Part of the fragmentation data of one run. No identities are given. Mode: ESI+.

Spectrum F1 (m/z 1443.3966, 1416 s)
355.110 = 55
356.180 = 19
369.118 = 6
428.968 = 16
430.081 = 30
445.219 = 11
816.129 = 7
1239.461 = 12
1335.878 = 10
1354.968 = 20
1380.059 = 8
1386.864 = 9
1392.225 = 15
1408.122 = 100

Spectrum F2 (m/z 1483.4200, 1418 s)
734.540 = 20
1212.447 = 13
1393.244 = 29
1410.308 = 19
1423.028 = 26
1425.245 = 15
1443.585 = 19
1450.939 = 13
1466.734 = 100

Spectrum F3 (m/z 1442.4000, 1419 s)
355.139 = 29
503.138 = 23
609.791 = 25
1275.035 = 28
1280.135 = 34
1335.003 = 25
1353.838 = 100
1357.119 = 35
1384.804 = 16
1397.624 = 23
1406.205 = 27
1407.158 = 36
1423.995 = 28
1424.789 = 22

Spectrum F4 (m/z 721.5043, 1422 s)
180.211 = 70
303.948 = 64
480.861 = 65
481.951 = 73
484.917 = 72
667.487 = 100
705.661 = 73
711.478 = 80

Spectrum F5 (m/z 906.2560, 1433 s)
147.065 = 21
149.044 = 35
207.032 = 19
221.084 = 79
225.042 = 29
281.050 = 56
285.009 = 20
299.061 = 26
341.017 = 97
355.069 = 100
359.027 = 42
400.983 = 20
415.035 = 21
429.088 = 31

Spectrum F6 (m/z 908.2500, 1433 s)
147.065 = 30
149.044 = 58
207.032 = 24
221.084 = 100
225.042 = 40
281.050 = 66
299.061 = 30
341.017 = 94
342.017 = 39
343.015 = 50
355.069 = 99
356.069 = 45
357.066 = 50
359.027 = 39

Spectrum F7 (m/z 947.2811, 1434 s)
342.838 = 32
633.780 = 21
758.833 = 76
761.428 = 31
804.211 = 18
861.850 = 47
869.720 = 100
887.843 = 41
916.784 = 84
928.566 = 74
930.113 = 67
932.922 = 26

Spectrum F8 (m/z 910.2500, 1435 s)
147.065 = 39
149.045 = 65
221.084 = 100
222.084 = 42
223.080 = 51
281.051 = 54
283.048 = 46
341.017 = 53
342.017 = 57
343.015 = 85
355.069 = 73
356.070 = 54
357.067 = 91
361.026 = 42

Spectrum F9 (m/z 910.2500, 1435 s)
281.077 = 10
341.067 = 21
342.033 = 19
343.078 = 29
355.135 = 35
356.145 = 29
357.095 = 56
358.138 = 22
359.086 = 11
429.099 = 45
430.111 = 51
431.099 = 100
432.104 = 52
433.100 = 41

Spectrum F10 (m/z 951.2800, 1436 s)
429.079 = 14
635.636 = 19
813.553 = 15
831.577 = 14
863.694 = 52
864.296 = 18
865.730 = 11
890.689 = 100
897.664 = 32
898.586 = 23
905.105 = 41
908.809 = 16
932.636 = 33
933.760 = 13

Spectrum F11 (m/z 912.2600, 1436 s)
896.184 = 100
897.187 = 90

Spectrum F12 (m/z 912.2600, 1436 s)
343.053 = 9
344.027 = 6
355.026 = 6
356.006 = 6
357.012 = 17
358.021 = 11
359.002 = 9
429.029 = 6
430.031 = 10
431.021 = 28
432.021 = 21
433.017 = 25
434.023 = 9
912.248 = 100

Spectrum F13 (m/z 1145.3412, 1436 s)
282.161 = 23
324.936 = 30
371.133 = 100
429.127 = 49
430.088 = 23
431.156 = 25
445.051 = 59
446.168 = 52
446.961 = 35
838.680 = 19
1057.870 = 28
1061.215 = 25
1127.644 = 23
1128.713 = 38

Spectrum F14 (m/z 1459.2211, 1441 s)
1146.707 = 12
1160.695 = 15
1175.017 = 15
1181.714 = 12
1234.017 = 11
1234.860 = 28
1248.849 = 22
1263.271 = 12
1322.898 = 83
1336.966 = 31
1410.940 = 100
1424.867 = 33
1426.903 = 12
1443.094 = 11

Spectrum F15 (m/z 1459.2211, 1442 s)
1159.967 = 6
1173.965 = 6
1233.970 = 18
1247.859 = 42
1262.089 = 10
1320.937 = 8
1321.958 = 57
1335.096 = 15
1336.003 = 100
1351.399 = 6
1352.016 = 23
1409.939 = 62
1423.952 = 16
1426.128 = 12

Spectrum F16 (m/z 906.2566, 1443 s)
147.065 = 21
149.044 = 41
207.032 = 19
221.084 = 74
225.042 = 30
281.051 = 56
285.009 = 19
299.061 = 30
341.017 = 91
355.069 = 100
359.028 = 43
400.983 = 20
415.036 = 19
429.088 = 34

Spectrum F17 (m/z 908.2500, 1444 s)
147.065 = 36
149.045 = 58
207.032 = 29
221.084 = 100
225.042 = 47
266.999 = 30
281.051 = 70
341.017 = 97
342.017 = 40
343.015 = 51
355.069 = 100
356.069 = 45
357.066 = 51
359.028 = 41

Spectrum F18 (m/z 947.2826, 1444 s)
829.478 = 20
857.547 = 17
861.587 = 50
862.551 = 18
863.497 = 42
865.375 = 26
870.048 = 18
888.585 = 55
898.047 = 22
911.790 = 53
917.808 = 22
928.888 = 47
929.534 = 100
930.538 = 21

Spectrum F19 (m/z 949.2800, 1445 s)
361.328 = 24
563.712 = 26
594.932 = 50
737.754 = 53
809.933 = 37
833.494 = 21
864.148 = 52
889.542 = 87
891.607 = 100
898.614 = 64
912.543 = 97
914.466 = 58
918.560 = 62
932.257 = 73

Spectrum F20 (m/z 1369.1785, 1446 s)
1161.039 = 4
1174.988 = 5
1248.271 = 4
1249.007 = 26
1263.105 = 2
1336.387 = 17
1337.048 = 100
1352.888 = 5

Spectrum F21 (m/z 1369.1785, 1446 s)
1160.048 = 5
1174.001 = 5
1247.048 = 5
1247.986 = 29
1261.945 = 2
1335.152 = 12
1336.016 = 100
1352.006 = 8

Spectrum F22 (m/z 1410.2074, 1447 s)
1004.819 = 20
1105.011 = 23
1160.870 = 13
1234.105 = 16
1234.892 = 12
1249.264 = 42
1292.850 = 13
1318.646 = 36
1321.777 = 21
1323.031 = 100
1325.930 = 20
1350.894 = 22
1393.690 = 15
1394.320 = 19

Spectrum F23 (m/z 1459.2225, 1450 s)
684.012 = 12
1146.227 = 14
1160.982 = 32
1235.008 = 32
1248.067 = 13
1249.104 = 45
1262.956 = 19
1323.025 = 100
1336.936 = 89
1371.760 = 14
1411.032 = 76
1424.243 = 16
1425.138 = 43
1427.137 = 17

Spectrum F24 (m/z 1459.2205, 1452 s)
1159.969 = 10
1174.002 = 9
1233.932 = 29
1247.184 = 9
1248.091 = 41
1321.314 = 12
1322.038 = 60
1335.088 = 14
1336.033 = 100
1352.048 = 23
1409.974 = 55
1423.206 = 10
1424.099 = 44
1426.064 = 13

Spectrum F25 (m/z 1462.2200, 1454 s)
877.946 = 17
1146.798 = 32
1161.842 = 30
1162.992 = 24
1236.825 = 100
1259.028 = 17
1264.903 = 17
1300.866 = 19
1324.946 = 96
1337.045 = 24
1413.042 = 52
1426.578 = 94
1427.283 = 28
1444.045 = 19

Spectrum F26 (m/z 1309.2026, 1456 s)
1025.912 = 4
1099.400 = 5
1100.023 = 11
1113.937 = 9
1187.180 = 12
1187.956 = 43
1275.318 = 20
1276.000 = 100
1276.688 = 3
1291.491 = 4
1292.130 = 14

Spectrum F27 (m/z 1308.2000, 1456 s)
1024.966 = 3
1098.907 = 15
1112.982 = 8
1186.989 = 44
1274.203 = 11
1275.027 = 100
1290.954 = 15

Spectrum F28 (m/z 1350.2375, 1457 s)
875.701 = 27
1009.006 = 31
1100.895 = 44
1147.466 = 43
1162.657 = 48
1207.450 = 43
1214.974 = 25
1265.731 = 33
1266.407 = 60
1293.623 = 38
1313.305 = 31
1314.715 = 83
1332.731 = 100
1334.009 = 90

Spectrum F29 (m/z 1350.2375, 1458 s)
838.652 = 36
1100.224 = 14
1200.474 = 26
1214.138 = 37
1219.000 = 29
1229.475 = 19
1233.890 = 18
1260.923 = 48
1264.804 = 48
1290.099 = 78
1291.142 = 74
1332.007 = 100
1332.813 = 54

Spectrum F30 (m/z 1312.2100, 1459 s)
1028.802 = 3
1100.925 = 3
1101.984 = 5
1102.988 = 14
1116.260 = 3
1117.059 = 5
1189.086 = 4
1189.998 = 14
1190.926 = 41
1204.966 = 5
1278.061 = 16
1278.989 = 100
1294.381 = 4
1295.066 = 28

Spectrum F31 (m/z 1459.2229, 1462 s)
1012.864 = 17
1100.917 = 16
1146.998 = 16
1234.014 = 21
1234.970 = 72
1247.767 = 38
1249.053 = 60
1322.925 = 100
1336.259 = 26
1337.164 = 65
1371.749 = 30
1411.080 = 53
1425.122 = 72
1441.793 = 24

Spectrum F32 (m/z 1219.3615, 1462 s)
325.063 = 58
341.014 = 33
355.056 = 100
356.024 = 68
371.168 = 90
445.166 = 49
446.181 = 54
447.027 = 41
1051.650 = 33
1131.782 = 38
1135.651 = 38
1178.647 = 32
1201.975 = 61
1202.857 = 58

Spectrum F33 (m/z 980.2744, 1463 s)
147.065 = 29
149.044 = 49
207.032 = 24
221.084 = 84
225.042 = 37
239.095 = 19
266.998 = 19
281.050 = 100
299.061 = 43
341.017 = 92
355.069 = 74
359.027 = 40
415.036 = 39
429.088 = 21

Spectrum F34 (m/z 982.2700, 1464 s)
147.065 = 35
149.044 = 66
207.032 = 32
221.084 = 96
225.042 = 46
281.050 = 100
299.060 = 44
341.017 = 86
342.017 = 35
343.015 = 41
355.069 = 63
356.069 = 31
357.066 = 28
359.028 = 38

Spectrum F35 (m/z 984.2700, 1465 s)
147.065 = 50
149.044 = 95
221.084 = 97
223.080 = 46
225.043 = 55
281.051 = 100
282.051 = 52
283.048 = 68
341.016 = 83
342.017 = 47
343.015 = 78
355.069 = 54
356.070 = 48
357.067 = 64

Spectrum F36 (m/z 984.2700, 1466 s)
281.076 = 70
282.082 = 46
283.100 = 66
343.016 = 38
355.177 = 31
357.093 = 34
429.044 = 48
430.102 = 48
431.084 = 100
432.049 = 48
504.169 = 46
505.103 = 72
506.099 = 38
507.103 = 34

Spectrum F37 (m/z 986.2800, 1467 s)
281.023 = 53
282.030 = 44
283.032 = 83
284.032 = 39
343.011 = 36
357.070 = 53
358.048 = 31
430.077 = 47
431.080 = 100
432.084 = 69
433.066 = 71
505.092 = 53
506.098 = 53
507.053 = 61

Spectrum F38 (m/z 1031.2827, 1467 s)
355.043 = 35
755.245 = 53
913.579 = 39
936.543 = 33
970.784 = 100
973.415 = 88
985.357 = 42
988.632 = 61
989.599 = 62
995.706 = 56
1001.784 = 40
1012.696 = 71
1013.495 = 82
1014.825 = 64

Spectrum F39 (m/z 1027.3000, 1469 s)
104.027 = 76
138.932 = 74
196.234 = 93
207.265 = 97
255.841 = 78
324.776 = 100
341.351 = 82
466.905 = 71
602.489 = 76
651.540 = 92
664.105 = 88
684.756 = 91
943.420 = 90

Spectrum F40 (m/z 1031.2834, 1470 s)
973.941 = 8
975.732 = 7
983.864 = 30
984.929 = 15
988.039 = 8
991.637 = 6
997.584 = 17
999.776 = 100
1000.797 = 12
1002.770 = 7
1014.410 = 11
1015.250 = 16
1015.892 = 32
1016.935 = 12

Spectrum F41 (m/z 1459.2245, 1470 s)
1160.029 = 11
1233.878 = 8
1246.939 = 7
1247.974 = 37
1261.880 = 31
1322.125 = 19
1335.193 = 23
1336.075 = 100
1351.943 = 21
1409.817 = 24
1424.039 = 39
1425.973 = 13
1440.980 = 7
1441.963 = 10

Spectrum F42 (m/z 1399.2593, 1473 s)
1026.280 = 6
1101.066 = 10
1115.113 = 13
1174.955 = 10
1188.240 = 10
1189.039 = 43
1262.200 = 7
1263.076 = 15
1275.146 = 10
1276.366 = 32
1277.187 = 100
1293.065 = 38
1351.114 = 23
1365.121 = 21

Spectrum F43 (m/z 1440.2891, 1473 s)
662.179 = 30
1224.123 = 33
1247.558 = 78
1262.633 = 17
1305.321 = 23
1323.641 = 29
1334.892 = 24
1382.151 = 28
1383.820 = 100
1390.025 = 23
1404.930 = 49
1414.395 = 38
1420.724 = 35
1423.525 = 86

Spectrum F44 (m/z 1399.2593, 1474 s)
1085.888 = 6
1100.046 = 12
1114.000 = 8
1174.033 = 8
1187.772 = 41
1262.008 = 13
1275.105 = 15
1275.971 = 100
1291.787 = 41
1310.920 = 6
1349.483 = 7
1350.098 = 14
1364.214 = 13
1382.039 = 6

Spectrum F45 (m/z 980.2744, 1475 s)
147.065 = 30
149.045 = 55
207.032 = 22
221.084 = 80
225.043 = 34
266.998 = 21
281.051 = 100
285.009 = 20
299.061 = 50
341.017 = 98
355.069 = 75
359.028 = 47
415.035 = 41
429.088 = 23

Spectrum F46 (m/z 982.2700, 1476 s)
147.065 = 43
149.044 = 71
221.084 = 96
225.042 = 38
281.051 = 100
282.052 = 27
299.061 = 46
341.016 = 75
342.017 = 35
343.013 = 37
355.070 = 56
356.072 = 31
357.068 = 31
359.029 = 31

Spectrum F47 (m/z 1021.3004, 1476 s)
453.506 = 21
565.369 = 19
878.221 = 23
903.717 = 36
905.069 = 22
930.890 = 24
936.168 = 21
961.866 = 47
962.688 = 24
963.504 = 59
975.375 = 48
985.574 = 84
1003.448 = 100
1011.799 = 46

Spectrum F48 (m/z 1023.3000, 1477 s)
779.800 = 30
880.580 = 98
906.697 = 58
922.779 = 37
938.842 = 46
946.519 = 63
962.807 = 29
965.730 = 95
987.135 = 59
987.976 = 51
1004.679 = 40
1005.496 = 48
1006.811 = 100
1009.612 = 30

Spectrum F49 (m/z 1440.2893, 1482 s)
1100.588 = 65
1125.797 = 24
1246.545 = 39
1290.972 = 59
1324.709 = 45
1352.941 = 43
1358.710 = 43
1381.026 = 70
1382.566 = 95
1383.840 = 32
1385.038 = 24
1422.126 = 25
1423.128 = 100
1423.898 = 42

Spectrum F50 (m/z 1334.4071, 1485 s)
445.235 = 9
705.179 = 9
876.939 = 13
1028.553 = 10
1036.651 = 8
1094.793 = 14
1101.685 = 9
1106.936 = 10
1203.218 = 18
1246.909 = 36
1275.521 = 11
1276.876 = 13
1316.850 = 100
1317.769 = 16

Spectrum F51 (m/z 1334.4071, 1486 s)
726.587 = 33
786.287 = 42
974.977 = 29
1171.789 = 19
1202.839 = 30
1218.478 = 24
1248.910 = 39
1249.729 = 62
1273.113 = 19
1276.094 = 36
1288.975 = 23
1290.912 = 23
1303.773 = 32
1316.562 = 100

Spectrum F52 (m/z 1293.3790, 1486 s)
280.966 = 60
325.956 = 46
340.991 = 68
355.138 = 87
371.068 = 93
372.155 = 56
429.041 = 64
444.988 = 65
1039.699 = 43
1041.891 = 100
1126.866 = 58
1234.307 = 54
1275.922 = 66
1276.747 = 76

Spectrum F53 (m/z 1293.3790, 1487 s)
281.951 = 30
327.142 = 37
341.066 = 68
341.966 = 49
355.010 = 47
356.106 = 34
371.120 = 100
428.998 = 75
430.115 = 50
445.018 = 65
503.062 = 31
1208.142 = 36
1208.837 = 35
1235.693 = 55

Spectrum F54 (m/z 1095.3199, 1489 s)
776.602 = 21
907.378 = 15
939.781 = 22
1009.768 = 20
1010.505 = 17
1034.817 = 24
1036.652 = 47
1037.644 = 27
1046.780 = 20
1048.788 = 20
1059.443 = 33
1075.724 = 58
1076.674 = 34
1077.713 = 100

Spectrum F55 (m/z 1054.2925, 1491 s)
147.065 = 30
149.044 = 49
207.032 = 24
221.084 = 87
225.042 = 37
266.998 = 26
281.050 = 94
285.009 = 26
299.061 = 45
341.017 = 75
355.069 = 100
359.027 = 31
400.983 = 20
415.036 = 35

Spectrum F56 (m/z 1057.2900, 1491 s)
147.065 = 35
149.044 = 67
207.031 = 35
221.084 = 100
225.042 = 42
281.050 = 94
282.051 = 46
299.061 = 42
341.017 = 59
342.017 = 39
343.016 = 35
355.069 = 66
356.069 = 53
357.067 = 44

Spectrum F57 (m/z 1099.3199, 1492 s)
856.842 = 22
903.108 = 30
954.883 = 11
1038.893 = 21
1060.738 = 27
1075.808 = 65
1080.974 = 12
1082.099 = 100
1082.820 = 16

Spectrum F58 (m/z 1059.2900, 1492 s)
147.065 = 40
149.045 = 78
221.084 = 100
222.085 = 43
223.080 = 47
281.051 = 75
282.051 = 52
283.048 = 65
341.017 = 38
343.015 = 50
355.069 = 61
356.070 = 50
357.067 = 72
358.067 = 39

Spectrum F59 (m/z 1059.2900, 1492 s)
280.981 = 37
281.971 = 29
282.989 = 43
342.939 = 22
355.002 = 63
356.019 = 63
357.005 = 100
357.989 = 53
358.983 = 24
430.021 = 26
431.035 = 40
432.041 = 35
505.032 = 29
506.029 = 30

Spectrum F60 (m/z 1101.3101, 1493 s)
281.260 = 34
326.101 = 45
416.002 = 61
429.063 = 53
916.961 = 27
920.137 = 30
993.222 = 76
1047.472 = 49
1065.428 = 100
1070.844 = 34
1074.838 = 34
1076.068 = 44
1083.071 = 34
1084.003 = 48

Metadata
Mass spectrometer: LTQ Velos ETD
Run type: blank
Method: LC-MS/MS lipidomics, positive mode
Dataset: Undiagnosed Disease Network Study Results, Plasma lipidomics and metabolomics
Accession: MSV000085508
